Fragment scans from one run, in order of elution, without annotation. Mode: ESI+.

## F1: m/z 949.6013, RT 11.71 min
123.8523: 6
227.0627: 15
305.3163: 6
363.1024: 14
431.1262: 7
466.7599: 100
467.7621: 58
468.7704: 22
469.5428: 6
474.4467: 6
479.4775: 15
489.3335: 6
494.8191: 6
504.5397: 6
506.5130: 7
507.5140: 6
534.5171: 10
535.5240: 15
543.6589: 8
547.4854: 7
564.5348: 7
565.5551: 21
566.5599: 20
567.5459: 10
622.5631: 6
635.1780: 8
663.6990: 6
671.5060: 16
672.5795: 6
673.5165: 11
681.5894: 6
693.6334: 6
779.8092: 7
845.9623: 16
908.2592: 7
947.0433: 8

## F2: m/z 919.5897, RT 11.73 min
159.0364: 36
227.0612: 100
228.0684: 15
322.0287: 15
363.1017: 45
431.1314: 23
447.2133: 16
448.1206: 21
465.4515: 15
466.7613: 41
468.7754: 17
476.4892: 22
477.4986: 18
503.4849: 26
504.4918: 19
521.4990: 24
522.8461: 18
536.5212: 19
564.5559: 15
591.5416: 48
592.5496: 31
609.5647: 19
635.2023: 17
639.5884: 20
653.6149: 16
659.5992: 27
677.6165: 40
678.6261: 30
711.4588: 16
752.6737: 16
817.8322: 15
833.9519: 28
901.9771: 33
902.9842: 20
917.8950: 17
918.0079: 34

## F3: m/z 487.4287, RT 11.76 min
148.0685: 62
227.0614: 100
266.0820: 49
269.0939: 46
284.9619: 49
292.3069: 50
303.3575: 49
309.0139: 46
316.7457: 50
355.9734: 48
405.1908: 46
419.4541: 44
421.4296: 48
436.8134: 62
450.2909: 45
473.8437: 62
485.5228: 99
485.5865: 73

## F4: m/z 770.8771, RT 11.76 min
81.8822: 11
159.0424: 24
175.0194: 10
201.0546: 11
205.1793: 8
227.0616: 100
228.0738: 9
245.2706: 8
257.2023: 8
265.9489: 7
309.2659: 9
319.2268: 7
352.9791: 9
359.1049: 8
363.1005: 30
371.3383: 9
431.1216: 39
431.1697: 8
432.1260: 9
498.9257: 9
499.1412: 50
501.5925: 7
515.6794: 7
564.7727: 9
567.1577: 21
568.1592: 7
584.6807: 8
616.9628: 8
635.1797: 9
655.7072: 7
701.7347: 7
703.2101: 10
703.8391: 10
728.8307: 7
767.9032: 7
769.1302: 13

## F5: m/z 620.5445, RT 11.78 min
130.0500: 12
159.0442: 13
175.2146: 13
205.1881: 12
221.2173: 13
227.0634: 41
272.8295: 14
291.3313: 12
308.0457: 15
313.3437: 15
315.2493: 12
337.3046: 13
375.4273: 13
407.4863: 12
516.6547: 17
517.6520: 13
522.8498: 14
536.0186: 12
538.1868: 12
553.5568: 12
562.7127: 13
574.5696: 12
584.6598: 12
600.1116: 14
616.8943: 12
617.7284: 12
617.7765: 29
617.8356: 26
618.6605: 12
618.7592: 14
618.8051: 100

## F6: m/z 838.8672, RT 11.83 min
159.0414: 20
163.2017: 12
178.2200: 10
223.2345: 9
227.0632: 100
228.0673: 9
295.0797: 11
296.0790: 9
302.3558: 11
357.3939: 10
363.1030: 26
365.1041: 8
403.9609: 8
411.3598: 9
413.3080: 8
413.3364: 8
431.1221: 32
453.7053: 10
466.7721: 12
499.1436: 18
567.1617: 46
567.2485: 9
595.7634: 8
595.8120: 8
635.1843: 34
652.1481: 8
702.9626: 9
703.2016: 29
709.4537: 8
745.9095: 9
771.2117: 12
771.8479: 10
772.2159: 13
813.9236: 10
835.9907: 9
836.9861: 10

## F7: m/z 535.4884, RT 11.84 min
135.1179: 52
159.0400: 43
159.1710: 40
181.1711: 42
201.0486: 52
227.0607: 98
229.0655: 88
271.0988: 40
320.6718: 42
337.9657: 55
365.3628: 45
381.9882: 40
431.1194: 40
447.9826: 64
452.0024: 57
461.2580: 46
465.2295: 52
487.1286: 52
490.0721: 44
492.1807: 44
493.7806: 45
495.5249: 39
495.7731: 47
506.0641: 48
520.7944: 42
520.8372: 55
532.6075: 47
532.7226: 100
533.1234: 44
533.5499: 40
533.5896: 62
533.6694: 45
533.7241: 94
533.8346: 57

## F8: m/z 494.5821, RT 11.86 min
154.0080: 10
159.0420: 23
227.0604: 100
237.0057: 13
269.7998: 10
293.0990: 12
295.0804: 11
350.3849: 11
357.3174: 19
360.0185: 10
363.1047: 19
363.7635: 11
379.6545: 11
380.6752: 12
398.7101: 10
400.4727: 11
431.1121: 11
435.7909: 11
463.0906: 10
474.4811: 11
492.5470: 10
492.6815: 9
492.7833: 34

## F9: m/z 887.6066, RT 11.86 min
159.0423: 14
175.0222: 12
227.0614: 31
296.2749: 13
363.1048: 22
405.4194: 14
431.1209: 21
436.2855: 12
469.7064: 13
485.4748: 17
531.4938: 27
532.5059: 16
534.4894: 12
548.5363: 31
549.5393: 100
550.5406: 32
551.5405: 19
558.6965: 12
559.5021: 19
560.5151: 23
575.5336: 13
577.7897: 13
591.5449: 79
592.5553: 47
593.5518: 14
608.5802: 68
609.5699: 53
610.5768: 29
611.5698: 16
684.0933: 12
771.0951: 12
826.9658: 18
827.9749: 38
828.9738: 37
831.0627: 15
867.0328: 12

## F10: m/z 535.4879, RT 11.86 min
117.1232: 13
159.0461: 16
227.0644: 17
266.0856: 16
321.0077: 17
329.2627: 14
331.2052: 13
371.3423: 14
372.3437: 16
405.3833: 19
464.7283: 19
468.5164: 15
470.5480: 14
473.0297: 18
478.7659: 16
487.5559: 15
492.7960: 22
493.0610: 14
493.7964: 15
494.7553: 24
494.7882: 27
506.8133: 16
520.8456: 16
524.2946: 15
529.0043: 13
531.4977: 17
532.6140: 19
532.7272: 63
532.8082: 21
533.5777: 19
533.6660: 16
533.7285: 100

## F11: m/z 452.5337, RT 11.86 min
200.9108: 41
228.2654: 33
246.2256: 34
317.3271: 46
321.0148: 35
331.2016: 35
350.9701: 37
363.0957: 49
366.3002: 39
370.0010: 35
371.3365: 36
385.3506: 100
413.4991: 40

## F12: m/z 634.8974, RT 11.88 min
76.9288: 9
159.0412: 31
159.1966: 7
160.0438: 7
222.8249: 12
227.0611: 100
229.0783: 8
295.0865: 7
345.1106: 7
356.7893: 6
357.3272: 6
360.0490: 6
363.1018: 59
376.4579: 6
399.3904: 8
402.1359: 8
431.1255: 50
432.1252: 10
433.1330: 14
464.7416: 6
482.7614: 9
520.8323: 9
532.6780: 7
564.1492: 6
567.1707: 7
569.1624: 7
571.2109: 8
599.6924: 8
631.8904: 8
632.7588: 8
632.8309: 15

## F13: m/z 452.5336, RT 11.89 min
134.0261: 68
180.0802: 100
227.7456: 79
259.1546: 72
275.3374: 70
288.3053: 66
315.3616: 83
408.8699: 74
432.4567: 77

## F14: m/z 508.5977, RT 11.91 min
149.8494: 33
159.0409: 45
227.0644: 36
240.0925: 35
293.1041: 38
307.0509: 41
371.3417: 34
431.7821: 41
435.2802: 46
439.3548: 29
440.3709: 35
464.7543: 43
466.4165: 36
466.7255: 35
481.4136: 33
491.6656: 39
496.9230: 33
504.7946: 34
505.5641: 41
505.7578: 29
505.8013: 34
506.5537: 36
506.7786: 100

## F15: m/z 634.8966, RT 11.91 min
97.8728: 8
133.1357: 6
159.0403: 43
169.1706: 6
227.0608: 100
237.2603: 6
243.7893: 7
277.1138: 6
293.3529: 6
331.1402: 7
363.0997: 34
364.1042: 16
394.4095: 6
402.1518: 6
431.1201: 36
433.1357: 7
482.7567: 8
500.2120: 6
506.8270: 6
510.5218: 6
521.8548: 6
523.6389: 6
567.1729: 8
567.3401: 6
593.8038: 7
595.8525: 6
631.7479: 14
631.8218: 9
632.7062: 7
632.7712: 7
632.8282: 9
632.9600: 6

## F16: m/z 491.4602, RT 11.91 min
159.0404: 28
223.2767: 37
237.0855: 26
277.3094: 40
283.8141: 33
291.3517: 43
292.3446: 29
353.0655: 29
367.0818: 31
413.4225: 34
426.3561: 35
442.5194: 26
488.5580: 31
488.7146: 71
489.0550: 32
489.6654: 100
489.7167: 98

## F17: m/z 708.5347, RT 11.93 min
157.0617: 4
159.0470: 5
227.0632: 11
229.0635: 5
283.2883: 4
328.2384: 5
363.3430: 5
371.3392: 4
383.3252: 6
402.1284: 6
431.1318: 4
439.0931: 4
439.4172: 26
440.4200: 5
465.0855: 4
495.3320: 4
495.5062: 100
496.5063: 44
499.1715: 7
499.5435: 4
551.5942: 52
552.5969: 17
607.6843: 22
608.6960: 7
609.6975: 9
610.6667: 4
641.7717: 5
645.8679: 4
663.7764: 85
664.7776: 32
664.8644: 4
665.7829: 8
667.7726: 4
705.8123: 10
705.9136: 7
706.8143: 7

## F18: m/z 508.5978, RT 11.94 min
170.2002: 43
227.0652: 90
237.0184: 38
249.2777: 37
271.2835: 36
333.6556: 36
371.3446: 77
413.2167: 36
420.9976: 36
421.4184: 39
439.3553: 100
470.0352: 38
474.1223: 49
490.0302: 43
492.3771: 34
505.6901: 36
505.7625: 28
506.5634: 35
506.7777: 48

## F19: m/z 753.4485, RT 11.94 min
117.8722: 5
136.1059: 5
146.1905: 6
159.0427: 7
227.0627: 24
243.0443: 5
266.3263: 5
293.3158: 5
361.4180: 5
470.1647: 5
474.6512: 5
500.6624: 5
514.6686: 5
541.6796: 5
569.6095: 5
631.7311: 5
655.6222: 5
663.7870: 5
664.7794: 6
684.5633: 5
685.7687: 100
686.7752: 51
687.7710: 27
688.7654: 5
688.8085: 5
692.0206: 5
695.6678: 7
709.7175: 33
709.8326: 5
710.7204: 30
711.5856: 6
711.7237: 40
712.7229: 22
750.4753: 5
750.8734: 5
751.2226: 6

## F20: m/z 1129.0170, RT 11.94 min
159.0411: 3
227.0644: 7
239.8400: 4
307.2850: 4
363.3430: 4
372.9174: 4
379.2171: 4
397.4757: 3
415.3721: 4
431.1233: 10
445.7249: 4
448.1211: 4
458.9543: 4
461.4780: 4
465.4719: 4
465.8886: 4
465.9358: 4
466.0948: 4
466.7611: 100
466.9123: 4
467.7652: 55
468.7688: 14
470.5187: 4
557.3011: 4
598.1489: 4
686.7612: 5
693.6600: 5
724.7327: 3
821.8456: 3
878.9913: 3
924.3300: 4
948.3032: 3
977.3131: 4
977.4811: 4
1086.3899: 4
1126.8800: 3

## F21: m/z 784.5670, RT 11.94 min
89.0221: 7
106.1175: 7
107.1278: 9
122.1561: 100
122.9878: 7
123.1521: 27
124.1497: 16
124.9870: 7
125.1651: 6
147.0509: 6
227.0632: 16
243.0536: 7
312.0875: 9
321.0262: 7
363.1137: 7
373.3519: 7
431.1338: 6
448.1225: 6
448.4734: 8
453.0248: 6
453.5164: 6
473.5633: 6
495.5099: 6
498.5180: 6
584.1744: 13
601.4395: 6
649.1754: 7
663.7769: 10
685.7724: 25
686.7600: 14
687.7691: 18
703.1767: 7
719.8165: 6
782.0018: 6
782.9150: 8
782.9595: 6

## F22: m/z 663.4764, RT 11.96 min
159.0391: 7
184.0047: 8
189.1379: 7
207.1984: 7
225.7802: 6
227.0594: 28
255.1901: 7
272.2688: 7
301.3621: 11
307.2573: 10
327.2592: 7
363.1006: 28
363.3441: 7
375.9383: 7
383.3263: 21
431.1280: 9
439.4172: 58
440.4219: 25
467.5069: 7
482.8756: 6
495.5083: 100
496.5067: 38
526.6838: 6
551.5953: 27
552.5960: 6
553.5964: 10
567.1841: 7
607.6891: 59
608.6913: 23
609.7043: 9
628.7348: 7
649.1166: 8
660.3626: 7
660.7770: 11
660.9364: 7
661.7898: 7

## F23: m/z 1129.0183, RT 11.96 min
164.0789: 2
227.0663: 9
325.1776: 3
351.3934: 2
354.1563: 3
377.4489: 2
408.0912: 2
409.3145: 3
431.1284: 3
447.1185: 3
448.1165: 2
465.6624: 3
466.7619: 100
466.8701: 3
467.7655: 30
468.7672: 4
468.8378: 3
469.7720: 2
470.9391: 3
501.1496: 2
551.5905: 3
561.3798: 3
652.1783: 2
659.1560: 3
663.7526: 3
685.7728: 4
686.7708: 5
761.2113: 3
773.2286: 3
789.2350: 3
801.2079: 2
856.2628: 3
860.1115: 3
960.5436: 3
1012.2403: 2
1083.2987: 2

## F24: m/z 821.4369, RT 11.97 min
114.0656: 4
156.1753: 3
157.1638: 8
158.1726: 6
158.1951: 4
159.0460: 3
159.1747: 5
159.1973: 4
160.1884: 4
161.1881: 12
163.2009: 4
187.1747: 3
190.2153: 4
211.2494: 4
227.0612: 16
283.1016: 4
302.2958: 3
373.3646: 3
380.0987: 3
453.5005: 4
488.5695: 3
489.1200: 4
511.2935: 3
514.7560: 4
543.1649: 4
549.7397: 3
636.9652: 3
685.7687: 100
686.7732: 44
687.7739: 13
703.7786: 4
750.8541: 3
753.7750: 4
756.9590: 4
818.0316: 3
818.9810: 3

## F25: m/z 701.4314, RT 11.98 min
151.0777: 7
159.0029: 23
187.0224: 8
190.9706: 8
216.1108: 8
216.9719: 8
227.0051: 70
228.0058: 15
251.1689: 8
277.0467: 9
306.2621: 8
363.0150: 43
364.0249: 12
368.9940: 8
431.0177: 100
432.0109: 24
499.0196: 18
500.0330: 7
530.5530: 11
559.3850: 8
560.6520: 9
567.0206: 17
571.0582: 8
623.6344: 8
635.0432: 9
635.5950: 8
650.6104: 8
669.6479: 7
685.6045: 11
698.0327: 8
698.6556: 18
698.7823: 12
698.9374: 8
699.1573: 41
699.5321: 14
699.6646: 9

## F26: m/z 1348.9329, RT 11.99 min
159.0023: 2
227.0059: 3
363.0132: 2
392.4231: 3
431.0224: 4
433.0557: 2
448.0397: 2
499.0118: 3
529.3938: 2
569.0529: 3
600.9904: 2
601.4199: 3
631.4221: 2
635.0181: 2
645.0077: 3
671.6271: 3
680.6320: 2
685.4018: 2
685.6006: 100
685.7774: 2
686.6044: 54
686.7377: 3
687.6088: 9
688.6072: 7
696.2775: 2
703.0456: 3
720.0149: 2
726.6443: 3
797.9714: 3
967.1835: 3
971.8624: 2
1044.0305: 3
1106.7205: 2
1259.5933: 2
1345.8274: 2
1347.0032: 4

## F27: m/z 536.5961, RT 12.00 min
227.0071: 44
262.3159: 52
282.3488: 100
283.3533: 44
337.0046: 33
414.0713: 40
432.0208: 39
473.5042: 40
482.6646: 41
492.6724: 70
494.6508: 33
495.4107: 47
497.4816: 43
505.6654: 38
533.4559: 65
533.6658: 43
534.4753: 41
534.6816: 37
536.5887: 39

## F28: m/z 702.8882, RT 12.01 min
108.0857: 9
121.0462: 8
158.9634: 62
226.9499: 100
244.9488: 10
255.0995: 10
329.1204: 9
362.9248: 27
405.3701: 7
427.2992: 8
430.9138: 77
431.9187: 18
432.3947: 8
432.9079: 8
439.1941: 11
495.2636: 37
498.9024: 25
532.8455: 7
540.8823: 8
546.5900: 7
551.3319: 18
553.8628: 8
566.8867: 17
567.9120: 9
586.4329: 8
607.3793: 14
635.2233: 8
635.4289: 10
636.4476: 8
663.4500: 24
669.4732: 8
698.9888: 11
699.4834: 7
699.5525: 8
699.9788: 8
701.2773: 12

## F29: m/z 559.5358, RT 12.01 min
97.1021: 60
207.0821: 48
216.9166: 40
217.0505: 47
226.9591: 80
243.1239: 47
278.8830: 47
353.9183: 58
354.9749: 51
404.9135: 44
406.9744: 43
477.1972: 43
489.3061: 47
502.3916: 43
502.8869: 49
515.1393: 53
516.5225: 45
517.5128: 31
531.3524: 40
537.3568: 59
556.3478: 69
556.4182: 44
556.4527: 56
557.4702: 100
557.5312: 41

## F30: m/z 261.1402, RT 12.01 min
118.8363: 78
190.9814: 57
199.1076: 54
241.9060: 58
259.1201: 100
259.1554: 74
259.2851: 82

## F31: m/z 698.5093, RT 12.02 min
90.9757: 9
158.9626: 10
208.1316: 9
226.9506: 100
227.9528: 8
268.1249: 9
289.9070: 9
292.2429: 9
303.9172: 12
311.2994: 8
362.9275: 13
363.9317: 18
407.1310: 10
415.3231: 10
430.9122: 33
500.3597: 8
523.0330: 9
566.8860: 16
593.3930: 9
598.4112: 11
608.6877: 9
634.5112: 8
634.8722: 12
635.5142: 8
663.4354: 9
663.4931: 8
664.4304: 8
669.4709: 13
693.8611: 9
695.1145: 8
696.5673: 12
696.7314: 8

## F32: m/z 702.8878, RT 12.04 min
158.9618: 30
159.9664: 7
166.0539: 7
226.9504: 91
275.1278: 7
291.1947: 7
346.1617: 10
362.9302: 26
363.9252: 7
380.3277: 7
383.1465: 6
405.0146: 7
422.2513: 6
428.3746: 7
430.9127: 100
432.9186: 8
439.2094: 17
461.4201: 7
495.2710: 8
498.8947: 20
549.5264: 7
550.7120: 7
551.3215: 10
566.8873: 16
566.9606: 8
619.5386: 7
629.0605: 7
634.5272: 7
635.4918: 7
638.3433: 7
653.4247: 6
663.4443: 9
685.4267: 9
698.9944: 6
699.6355: 7
699.9995: 6

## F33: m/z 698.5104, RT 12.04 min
90.9741: 17
138.0993: 11
158.9640: 33
212.2346: 8
226.9519: 100
253.0699: 9
254.8999: 8
266.1674: 11
291.1885: 10
311.2963: 9
330.7406: 9
362.9271: 16
363.9136: 10
414.3958: 8
422.9140: 11
430.9130: 37
430.9651: 12
431.9076: 8
460.4036: 9
476.8202: 8
478.3467: 9
498.8969: 27
553.3210: 10
558.8538: 8
561.1519: 9
566.8887: 23
566.9321: 9
612.4756: 9
630.5446: 8
634.8740: 12
635.0643: 12
656.4906: 9
657.5873: 11
663.4640: 11
685.4957: 10
696.5216: 11

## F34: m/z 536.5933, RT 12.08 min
226.9462: 38
268.2915: 38
270.3091: 37
271.2660: 46
282.2803: 53
284.2916: 87
294.9475: 42
295.8195: 41
296.3366: 45
303.2000: 39
311.8510: 48
316.7975: 42
320.2177: 37
326.3345: 39
331.0155: 36
336.9234: 48
395.1904: 37
400.1868: 37
401.9364: 43
429.2850: 38
439.1919: 38
444.8275: 56
453.7821: 51
455.3229: 45
471.3451: 42
477.8982: 42
492.5360: 41
501.7772: 48
513.4478: 37
530.7308: 42
533.3518: 45
533.8896: 44
534.3267: 44
534.4692: 77
534.5012: 44
534.5580: 100

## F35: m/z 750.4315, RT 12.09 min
127.1132: 7
144.9357: 5
147.1144: 6
158.9651: 7
161.0933: 6
184.8954: 6
210.8943: 5
226.9482: 25
249.8038: 5
284.1121: 6
345.2200: 6
362.9229: 6
421.2906: 6
441.2462: 5
450.2499: 6
454.2916: 6
481.8609: 5
583.4450: 7
611.4660: 5
612.4260: 6
631.4932: 6
654.3132: 6
662.5309: 6
684.9951: 5
685.4304: 14
685.6307: 6
686.4441: 7
709.3795: 100
710.3787: 21
711.3765: 48
712.3866: 13
746.8423: 37
747.5339: 9
747.8418: 22
748.5797: 7
748.8464: 9

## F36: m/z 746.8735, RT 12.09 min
132.9884: 8
137.1306: 9
158.9639: 16
226.9542: 32
241.1456: 7
243.9349: 7
244.1743: 8
270.1822: 7
289.2370: 8
295.9359: 7
304.8969: 8
332.2440: 8
430.9239: 10
431.3036: 8
466.2328: 7
472.8953: 8
486.4147: 7
490.4037: 7
521.5694: 7
540.8879: 7
544.4111: 8
576.4958: 8
608.8705: 10
613.3522: 7
625.4566: 7
659.5546: 11
672.5743: 13
674.5920: 8
676.5840: 7
693.3251: 12
694.3342: 7
709.3779: 100
710.3798: 38
711.3806: 32
743.4044: 7
744.8225: 20

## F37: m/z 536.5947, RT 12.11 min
64.0145: 34
132.9836: 44
144.1387: 44
158.9608: 29
226.9527: 68
233.8007: 32
240.2745: 32
254.2782: 33
265.9675: 60
281.3043: 30
282.2196: 38
284.2916: 100
285.2934: 73
312.3568: 47
357.1491: 39
371.1615: 33
404.9336: 44
430.9104: 34
434.9060: 44
439.0410: 32
444.3736: 36
451.5042: 38
453.7947: 45
461.2352: 33
461.8081: 30
469.3612: 32
471.7873: 32
489.5131: 38
507.3012: 39
520.5794: 59
533.2452: 34
533.5439: 39
534.4467: 36
534.4927: 40
534.5576: 58
534.8336: 35

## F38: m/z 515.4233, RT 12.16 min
124.1499: 18
149.0366: 16
158.9969: 17
227.0059: 62
235.1803: 18
242.9820: 43
244.0014: 52
304.9669: 20
310.9884: 16
319.8782: 22
337.9314: 18
374.2026: 17
377.0377: 17
445.1069: 18
449.2989: 18
450.1515: 18
453.8922: 21
463.4657: 20
471.8153: 19
475.4711: 16
479.6858: 18
483.4938: 100
484.4955: 54
485.5000: 27
489.9094: 20
495.4403: 16
509.2193: 17
512.3307: 16
513.3912: 16
513.5212: 58

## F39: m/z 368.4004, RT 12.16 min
88.0993: 90
116.1391: 85
124.1499: 85
257.1810: 75
276.2084: 79
287.1172: 90
291.2293: 85
301.2500: 96
302.2826: 73
331.7583: 77
343.1394: 73
344.1023: 81
360.0060: 100
366.2257: 58

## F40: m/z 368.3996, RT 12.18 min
129.9925: 53
144.1444: 58
162.0173: 54
163.1134: 58
178.8340: 58
184.8870: 51
192.8021: 64
207.1035: 45
234.9020: 55
243.1255: 47
252.8778: 47
256.2689: 59
273.7870: 55
284.2924: 56
295.1470: 51
301.1396: 63
301.1742: 100
301.2053: 62
303.1147: 46
303.1451: 50
320.6930: 54
320.8712: 46
325.1882: 67
366.0312: 68
366.1355: 72
366.1659: 56
366.2383: 55
366.3754: 47

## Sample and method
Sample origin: Cyanobacteria
MS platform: maXis
Preparation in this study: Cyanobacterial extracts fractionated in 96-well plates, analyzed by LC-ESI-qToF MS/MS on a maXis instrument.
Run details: method: LC-ESI-qToF MS/MS, maXis
Data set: Cyanobacteria
